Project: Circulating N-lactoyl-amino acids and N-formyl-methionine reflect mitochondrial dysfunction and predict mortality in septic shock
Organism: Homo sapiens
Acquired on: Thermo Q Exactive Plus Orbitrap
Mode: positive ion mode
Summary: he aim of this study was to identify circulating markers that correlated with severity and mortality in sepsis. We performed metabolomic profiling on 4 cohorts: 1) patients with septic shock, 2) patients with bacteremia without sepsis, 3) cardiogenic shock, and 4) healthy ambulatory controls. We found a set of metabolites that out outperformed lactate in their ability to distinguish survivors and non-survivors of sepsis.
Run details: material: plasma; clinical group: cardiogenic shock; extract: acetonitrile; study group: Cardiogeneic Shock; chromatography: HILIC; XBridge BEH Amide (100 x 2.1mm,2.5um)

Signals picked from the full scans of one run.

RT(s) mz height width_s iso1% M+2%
844 119.086 1.8e5 140 - -
844 263.056 1.2e5 140 - -
844 430.162 9.5e4 166 21 -
844 89.035 8.6e4 417 - -
844 122.060 8.5e4 110 - -
844 98.060 7.9e4 408 - -
844 131.118 7.6e4 170 - -
844 240.998 6.1e4 88 - -
844 263.038 5.3e4 111 - -
844 408.180 5.2e4 130 - -
844 85.028 5.0e4 103 - -
844 103.050 4.8e4 165 - -
844 158.081 4.5e4 157 - -
844 113.060 4.5e4 99 - -
844 195.088 4.4e4 153 - -
844 139.050 4.3e4 248 - -
844 312.987 3.6e4 33 - -
844 79.021 3.6e4 145 - -
844 112.039 3.2e4 157 - -
844 143.070 3.2e4 90 - -
844 170.081 3.0e4 167 - -
846 318.939 1.7e5 46 - -
846 136.076 7.9e4 188 - -
846 174.973 7.5e4 59 - -
846 259.061 5.7e4 75 - -
846 317.942 4.4e4 46 - -
847 317.172 6.2e4 9 - -
847 127.075 4.0e4 46 - -
847 101.060 4.0e4 94 - -
848 295.190 1.3e5 7 - -
848 313.983 1.3e5 46 18 11
848 240.000 7.7e4 74 - -
848 167.037 5.9e4 44 - -
848 331.054 5.3e4 32 - -
848 501.199 4.5e4 98 - -
848 333.146 4.4e4 11 - -
848 100.051 4.4e4 92 - -
848 247.040 4.2e4 73 - -
848 528.198 2.9e4 32 - -
850 229.050 2.8e5 46 6 -
